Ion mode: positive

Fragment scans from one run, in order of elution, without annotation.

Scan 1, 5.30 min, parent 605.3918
[142.081: 7 | 154.088: 12 | 189.109: 6 | 227.126: 16 | 383.203: 5 | 397.221: 8 | 401.230: 5 | 425.343: 12 | 426.320: 23 | 427.346: 13 | 545.364: 7 | 566.307: 6 | 603.387: 9 | 605.388: 100]

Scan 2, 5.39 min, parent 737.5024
[184.072: 1 | 277.211: 1 | 369.226: 1 | 399.232: 1 | 465.268: 1 | 511.352: 1 | 551.349: 1 | 581.373: 1 | 733.567: 1 | 734.436: 1 | 734.546: 1 | 735.386: 1 | 735.440: 1 | 737.502: 100]

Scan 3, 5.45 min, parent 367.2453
[91.053: 9 | 95.052: 11 | 163.107: 8 | 185.029: 13 | 212.985: 10 | 233.076: 12 | 241.206: 11 | 248.070: 12 | 276.996: 8 | 305.176: 10 | 307.285: 10 | 327.202: 17 | 345.209: 44 | 367.243: 100]

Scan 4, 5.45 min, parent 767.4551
[209.119: 7 | 353.229: 8 | 403.244: 6 | 421.221: 12 | 435.278: 6 | 443.212: 6 | 511.344: 6 | 579.349: 7 | 685.406: 8 | 764.450: 9 | 765.411: 8 | 765.453: 16 | 765.494: 10 | 767.453: 100]

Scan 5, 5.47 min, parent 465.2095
[109.100: 12 | 153.112: 8 | 189.127: 12 | 225.040: 12 | 278.274: 8 | 385.292: 100 | 386.315: 8 | 419.175: 17 | 435.148: 10 | 437.191: 9 | 442.190: 23 | 445.337: 12 | 460.160: 8 | 463.280: 16]

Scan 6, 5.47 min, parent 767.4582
[89.069: 6 | 227.126: 6 | 228.135: 6 | 353.224: 7 | 366.295: 5 | 367.172: 6 | 367.242: 6 | 437.208: 5 | 443.212: 13 | 579.356: 8 | 623.793: 5 | 765.423: 19 | 765.526: 10 | 767.457: 100]

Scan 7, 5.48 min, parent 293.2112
[121.066: 7 | 125.097: 4 | 133.105: 2 | 149.095: 3 | 151.112: 18 | 159.079: 3 | 165.051: 3 | 198.132: 2 | 213.091: 4 | 215.198: 3 | 261.046: 3 | 275.199: 5 | 277.215: 4 | 293.213: 100]

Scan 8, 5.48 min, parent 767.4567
[125.093: 16 | 135.118: 9 | 227.129: 17 | 293.211: 12 | 299.203: 9 | 399.238: 11 | 419.175: 9 | 437.200: 12 | 579.344: 12 | 686.330: 9 | 689.421: 9 | 763.484: 15 | 765.451: 31 | 767.460: 100]

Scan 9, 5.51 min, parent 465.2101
[110.101: 5 | 125.097: 5 | 135.116: 5 | 215.184: 5 | 385.292: 100 | 386.299: 16 | 401.170: 6 | 419.178: 15 | 437.185: 8 | 440.155: 6 | 442.193: 8 | 444.354: 5 | 447.307: 8 | 462.370: 6]

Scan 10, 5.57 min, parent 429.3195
[149.133: 8 | 153.092: 9 | 155.132: 10 | 177.126: 7 | 193.102: 7 | 241.201: 7 | 283.170: 9 | 317.193: 8 | 351.249: 11 | 373.195: 8 | 411.298: 9 | 411.724: 9 | 427.359: 9 | 429.318: 100]

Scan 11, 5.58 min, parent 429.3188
[97.100: 12 | 117.092: 13 | 121.100: 12 | 125.098: 12 | 167.098: 11 | 201.117: 8 | 203.109: 9 | 206.163: 10 | 345.271: 9 | 391.350: 9 | 411.353: 11 | 412.323: 15 | 427.257: 13 | 429.319: 100]

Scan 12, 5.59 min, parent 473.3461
[95.087: 9 | 109.106: 11 | 117.090: 13 | 123.119: 12 | 161.130: 8 | 163.110: 9 | 175.133: 23 | 209.133: 11 | 233.155: 11 | 294.260: 9 | 453.324: 13 | 470.326: 10 | 471.321: 14 | 473.346: 100]

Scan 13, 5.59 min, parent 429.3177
[101.062: 7 | 109.101: 11 | 121.059: 6 | 128.057: 6 | 130.098: 8 | 137.131: 12 | 141.052: 6 | 173.135: 8 | 175.136: 8 | 190.125: 9 | 253.154: 8 | 412.291: 7 | 427.299: 7 | 429.319: 100]

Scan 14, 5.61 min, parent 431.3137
[108.085: 16 | 117.091: 52 | 146.110: 10 | 151.101: 9 | 160.128: 11 | 175.124: 15 | 175.142: 15 | 189.165: 10 | 209.100: 10 | 239.184: 13 | 286.220: 11 | 313.251: 9 | 411.370: 22 | 429.318: 100]

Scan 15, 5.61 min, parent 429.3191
[89.061: 9 | 117.095: 12 | 123.116: 10 | 133.087: 7 | 135.106: 7 | 199.144: 8 | 233.172: 11 | 251.178: 7 | 392.164: 12 | 402.175: 9 | 403.211: 7 | 427.304: 11 | 427.358: 11 | 429.317: 100]

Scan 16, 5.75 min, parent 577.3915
[117.092: 2 | 133.102: 2 | 155.010: 1 | 175.129: 2 | 177.113: 2 | 279.224: 1 | 415.261: 1 | 495.397: 6 | 496.396: 1 | 521.352: 2 | 574.436: 3 | 575.283: 16 | 575.359: 2 | 577.393: 100]

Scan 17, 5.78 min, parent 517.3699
[86.099: 11 | 104.108: 21 | 173.126: 8 | 184.072: 100 | 203.104: 11 | 217.146: 9 | 265.254: 8 | 299.263: 9 | 337.190: 10 | 337.269: 12 | 433.196: 8 | 441.158: 9 | 515.363: 9 | 517.362: 50]

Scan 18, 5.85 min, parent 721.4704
[90.070: 4 | 124.083: 4 | 125.088: 6 | 184.068: 7 | 207.118: 5 | 263.192: 5 | 313.281: 5 | 337.208: 6 | 383.180: 11 | 385.176: 23 | 386.170: 4 | 644.510: 13 | 703.392: 5 | 721.473: 100]

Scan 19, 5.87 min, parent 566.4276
[151.111: 20 | 199.182: 44 | 227.175: 100 | 228.179: 29 | 268.249: 16 | 295.243: 19 | 340.258: 47 | 391.211: 15 | 425.354: 19 | 453.343: 64 | 454.348: 41 | 538.441: 24 | 548.385: 16 | 566.430: 72]

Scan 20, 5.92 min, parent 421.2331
[95.085: 5 | 146.994: 6 | 149.132: 6 | 151.069: 7 | 162.144: 6 | 165.124: 6 | 249.190: 7 | 277.006: 9 | 402.307: 6 | 415.178: 7 | 419.188: 14 | 419.256: 8 | 419.317: 7 | 421.235: 100]

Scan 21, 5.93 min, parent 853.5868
[97.101: 1 | 155.108: 1 | 184.071: 1 | 193.102: 1 | 335.098: 1 | 343.200: 1 | 525.300: 1 | 563.368: 1 | 849.635: 1 | 850.626: 2 | 851.448: 1 | 851.495: 1 | 851.608: 1 | 853.587: 100]

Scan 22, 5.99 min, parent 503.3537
[85.100: 5 | 89.060: 9 | 99.116: 5 | 133.088: 8 | 177.111: 8 | 397.184: 5 | 415.184: 11 | 424.749: 6 | 433.190: 36 | 434.201: 11 | 451.208: 10 | 456.209: 17 | 501.282: 6 | 503.353: 100]

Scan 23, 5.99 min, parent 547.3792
[89.061: 7 | 97.104: 4 | 125.098: 4 | 133.083: 5 | 177.111: 6 | 189.112: 4 | 232.129: 4 | 383.208: 7 | 388.306: 9 | 401.218: 4 | 527.314: 8 | 545.331: 7 | 545.387: 7 | 547.382: 100]

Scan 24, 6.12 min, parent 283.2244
[84.998: 7 | 89.060: 5 | 90.065: 4 | 95.082: 4 | 99.983: 5 | 130.092: 6 | 162.134: 4 | 165.166: 4 | 167.139: 6 | 189.040: 5 | 191.183: 5 | 225.108: 5 | 259.026: 6 | 283.224: 100]

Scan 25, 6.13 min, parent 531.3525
[125.093: 7 | 175.131: 11 | 189.110: 7 | 201.151: 10 | 227.127: 12 | 343.253: 17 | 369.230: 9 | 371.242: 16 | 372.248: 6 | 387.238: 24 | 513.344: 24 | 514.351: 10 | 529.354: 32 | 531.352: 100]

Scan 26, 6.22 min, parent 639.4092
[99.117: 2 | 141.167: 2 | 171.061: 3 | 184.075: 2 | 189.112: 1 | 215.085: 2 | 287.143: 2 | 336.257: 2 | 353.263: 2 | 453.336: 1 | 553.295: 4 | 636.446: 3 | 637.398: 3 | 639.406: 100]

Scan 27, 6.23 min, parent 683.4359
[89.059: 4 | 184.074: 3 | 243.125: 3 | 248.211: 3 | 262.103: 3 | 500.392: 4 | 501.406: 2 | 519.409: 3 | 589.437: 3 | 597.326: 7 | 667.420: 3 | 680.504: 3 | 681.434: 7 | 683.435: 100]

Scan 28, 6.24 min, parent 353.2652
[95.096: 9 | 96.089: 9 | 109.066: 10 | 109.096: 12 | 123.123: 10 | 197.086: 12 | 227.117: 9 | 311.691: 9 | 313.209: 10 | 313.290: 9 | 337.277: 10 | 351.245: 12 | 351.272: 15 | 353.265: 100]

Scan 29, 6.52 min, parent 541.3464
[85.101: 6 | 89.059: 8 | 99.114: 4 | 117.092: 4 | 133.084: 9 | 141.162: 4 | 199.123: 3 | 227.130: 5 | 523.362: 7 | 538.337: 8 | 538.860: 3 | 538.883: 4 | 539.349: 11 | 541.345: 100]

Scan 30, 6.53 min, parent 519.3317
[85.101: 7 | 89.060: 2 | 117.092: 2 | 133.084: 7 | 141.161: 5 | 155.100: 3 | 177.110: 9 | 199.208: 2 | 279.207: 3 | 371.221: 3 | 516.317: 3 | 516.835: 4 | 517.369: 100 | 519.334: 90]

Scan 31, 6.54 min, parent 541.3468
[85.098: 4 | 89.059: 4 | 109.099: 4 | 133.085: 7 | 141.162: 8 | 177.113: 5 | 279.232: 4 | 371.230: 4 | 523.360: 7 | 538.333: 5 | 538.365: 4 | 538.865: 4 | 539.336: 8 | 541.347: 100]

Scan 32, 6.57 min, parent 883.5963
[141.168: 1 | 177.113: 1 | 195.146: 1 | 321.239: 1 | 509.323: 1 | 537.341: 1 | 587.338: 1 | 615.379: 1 | 879.502: 1 | 879.554: 2 | 879.621: 5 | 880.642: 3 | 881.591: 5 | 883.596: 100]

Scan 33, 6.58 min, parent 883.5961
[87.045: 1 | 437.222: 1 | 485.307: 1 | 543.321: 1 | 568.346: 1 | 581.352: 1 | 879.566: 2 | 879.628: 4 | 880.600: 3 | 881.462: 1 | 881.541: 3 | 881.593: 3 | 881.660: 1 | 883.598: 100]

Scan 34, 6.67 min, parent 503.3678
[87.043: 12 | 99.080: 9 | 108.086: 34 | 115.073: 4 | 117.090: 33 | 118.095: 4 | 137.106: 24 | 166.127: 16 | 175.131: 26 | 204.154: 5 | 233.174: 11 | 443.340: 3 | 444.349: 4 | 501.340: 100]

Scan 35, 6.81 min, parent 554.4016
[99.079: 13 | 103.076: 15 | 108.087: 41 | 117.092: 100 | 130.099: 13 | 137.105: 24 | 159.122: 13 | 166.128: 40 | 175.134: 77 | 197.145: 26 | 233.171: 24 | 255.180: 15 | 273.161: 15 | 551.363: 22]

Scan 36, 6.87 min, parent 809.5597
[184.075: 1 | 355.285: 2 | 805.613: 3 | 806.562: 1 | 806.614: 1 | 807.529: 1 | 809.560: 100]

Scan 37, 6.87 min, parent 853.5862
[85.103: 1 | 89.060: 1 | 95.084: 1 | 177.111: 1 | 355.284: 1 | 385.264: 1 | 465.319: 1 | 849.518: 1 | 849.556: 1 | 849.641: 2 | 850.634: 1 | 850.660: 1 | 851.526: 1 | 853.586: 100]

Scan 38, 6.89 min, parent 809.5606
[163.097: 1 | 184.075: 1 | 254.115: 1 | 481.326: 1 | 805.509: 1 | 805.543: 1 | 805.611: 2 | 806.552: 1 | 806.608: 1 | 807.548: 3 | 809.560: 100]

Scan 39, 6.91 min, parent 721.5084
[717.487: 1 | 717.542: 1 | 718.475: 2 | 718.570: 1 | 719.430: 2 | 721.506: 100]

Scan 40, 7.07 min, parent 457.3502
[119.085: 1 | 159.115: 1 | 175.112: 1 | 215.143: 1 | 217.159: 1 | 227.146: 1 | 421.346: 4 | 422.347: 1 | 437.345: 2 | 438.350: 1 | 439.360: 5 | 440.360: 1 | 455.350: 21 | 457.350: 100]

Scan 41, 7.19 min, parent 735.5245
[115.071: 1 | 185.111: 1 | 274.154: 1 | 333.241: 1 | 367.273: 1 | 369.299: 1 | 437.229: 1 | 464.327: 1 | 547.371: 1 | 732.429: 1 | 732.604: 1 | 733.445: 2 | 733.498: 1 | 735.521: 100]

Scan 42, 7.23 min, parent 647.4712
[89.061: 1 | 115.077: 1 | 117.090: 2 | 133.086: 2 | 177.110: 2 | 186.121: 2 | 230.149: 2 | 344.252: 1 | 639.418: 1 | 640.079: 2 | 645.080: 4 | 645.414: 6 | 645.755: 3 | 647.471: 100]

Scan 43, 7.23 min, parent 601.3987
[85.101: 39 | 89.061: 57 | 117.090: 56 | 133.085: 52 | 141.161: 39 | 175.134: 35 | 177.111: 49 | 186.124: 42 | 215.145: 63 | 505.333: 40 | 595.711: 40 | 598.490: 55 | 599.409: 72 | 601.394: 100]

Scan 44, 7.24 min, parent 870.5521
[89.060: 5 | 133.086: 3 | 166.091: 2 | 177.107: 2 | 283.258: 1 | 313.309: 1 | 427.280: 1 | 475.324: 1 | 551.314: 1 | 866.570: 3 | 867.603: 4 | 868.075: 20 | 868.577: 21 | 870.553: 100]

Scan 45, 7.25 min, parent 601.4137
[85.102: 28 | 89.061: 50 | 117.090: 83 | 133.085: 58 | 157.102: 29 | 175.134: 28 | 177.114: 47 | 186.123: 100 | 215.144: 57 | 233.176: 40 | 244.167: 46 | 389.250: 36 | 447.298: 30 | 505.328: 36]

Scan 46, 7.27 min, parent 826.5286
[133.086: 3 | 144.077: 2 | 177.111: 1 | 333.196: 1 | 377.222: 1 | 815.538: 2 | 816.038: 2 | 816.535: 1 | 822.564: 1 | 823.507: 1 | 823.575: 3 | 824.051: 17 | 824.552: 21 | 826.528: 100]

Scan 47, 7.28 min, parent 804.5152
[89.060: 4 | 133.087: 3 | 144.077: 1 | 177.112: 4 | 221.138: 3 | 265.167: 1 | 309.191: 1 | 333.181: 1 | 793.518: 2 | 794.024: 2 | 801.502: 2 | 802.036: 28 | 802.538: 25 | 804.513: 100]

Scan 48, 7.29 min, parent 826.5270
[89.059: 4 | 133.088: 2 | 177.112: 3 | 265.156: 1 | 298.171: 1 | 793.526: 2 | 794.545: 1 | 815.484: 2 | 815.526: 2 | 822.981: 1 | 823.568: 3 | 824.048: 21 | 824.553: 23 | 826.526: 100]

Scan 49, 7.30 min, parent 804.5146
[89.060: 4 | 117.089: 2 | 124.084: 1 | 133.087: 3 | 177.112: 3 | 184.073: 3 | 221.139: 1 | 772.009: 2 | 793.513: 2 | 794.016: 2 | 802.036: 22 | 802.535: 16 | 802.618: 1 | 804.513: 100]

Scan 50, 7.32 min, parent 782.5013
[89.061: 3 | 133.086: 4 | 177.113: 3 | 199.125: 1 | 221.136: 3 | 265.162: 1 | 421.242: 1 | 771.505: 2 | 772.011: 2 | 779.488: 2 | 779.547: 3 | 780.023: 26 | 780.523: 22 | 782.501: 100]

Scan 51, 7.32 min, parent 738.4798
[89.060: 7 | 117.090: 2 | 133.087: 5 | 144.077: 2 | 177.113: 4 | 221.135: 2 | 243.153: 2 | 727.486: 2 | 727.996: 1 | 735.473: 3 | 735.519: 3 | 735.999: 15 | 736.501: 15 | 738.473: 100]

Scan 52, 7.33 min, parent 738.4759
[89.060: 2 | 133.085: 4 | 177.112: 4 | 199.127: 1 | 221.137: 3 | 243.151: 1 | 377.215: 1 | 727.484: 3 | 727.980: 2 | 735.466: 3 | 735.523: 3 | 735.997: 27 | 736.497: 27 | 738.474: 100]

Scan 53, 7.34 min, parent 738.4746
[89.060: 3 | 133.085: 5 | 144.078: 1 | 177.111: 3 | 199.126: 1 | 265.167: 1 | 313.308: 1 | 727.481: 2 | 728.489: 1 | 735.471: 2 | 735.519: 3 | 735.996: 23 | 736.497: 19 | 738.474: 100]

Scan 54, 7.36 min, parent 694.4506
[89.059: 4 | 133.085: 6 | 177.111: 4 | 199.126: 2 | 221.139: 2 | 243.149: 1 | 265.163: 2 | 377.217: 1 | 683.454: 4 | 683.963: 2 | 691.492: 3 | 691.970: 20 | 692.472: 15 | 694.448: 100]

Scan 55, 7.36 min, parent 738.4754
[89.059: 4 | 133.085: 2 | 144.078: 1 | 166.090: 1 | 177.113: 4 | 221.137: 1 | 727.485: 3 | 727.979: 2 | 728.494: 1 | 735.462: 3 | 735.523: 2 | 735.995: 19 | 736.500: 16 | 738.474: 100]

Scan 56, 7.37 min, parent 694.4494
[89.059: 4 | 117.091: 1 | 133.085: 6 | 144.077: 1 | 166.087: 1 | 177.111: 3 | 221.138: 2 | 683.457: 4 | 683.960: 3 | 684.459: 1 | 691.499: 2 | 691.970: 24 | 692.472: 19 | 694.448: 100]

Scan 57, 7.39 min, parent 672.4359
[89.060: 4 | 117.091: 1 | 133.085: 4 | 177.112: 4 | 199.126: 1 | 221.137: 3 | 243.150: 1 | 265.165: 1 | 661.445: 4 | 661.947: 4 | 662.444: 1 | 669.958: 22 | 670.457: 14 | 672.434: 100]

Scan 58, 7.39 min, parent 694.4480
[89.060: 6 | 117.093: 1 | 133.085: 4 | 177.111: 4 | 199.125: 1 | 221.138: 1 | 243.153: 1 | 254.141: 1 | 683.459: 4 | 683.958: 2 | 691.490: 2 | 691.970: 20 | 692.470: 17 | 694.448: 100]

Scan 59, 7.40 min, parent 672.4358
[89.059: 4 | 117.090: 1 | 133.085: 4 | 177.111: 3 | 210.116: 1 | 221.137: 2 | 254.141: 2 | 265.166: 1 | 661.443: 3 | 661.947: 3 | 669.425: 1 | 669.958: 16 | 670.459: 14 | 672.435: 100]

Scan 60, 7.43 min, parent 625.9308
[89.060: 21 | 117.090: 8 | 133.085: 28 | 177.112: 24 | 221.137: 8 | 245.938: 11 | 540.014: 8 | 541.010: 7 | 617.419: 28 | 617.918: 18 | 622.028: 49 | 623.032: 100 | 624.032: 21 | 625.931: 66]
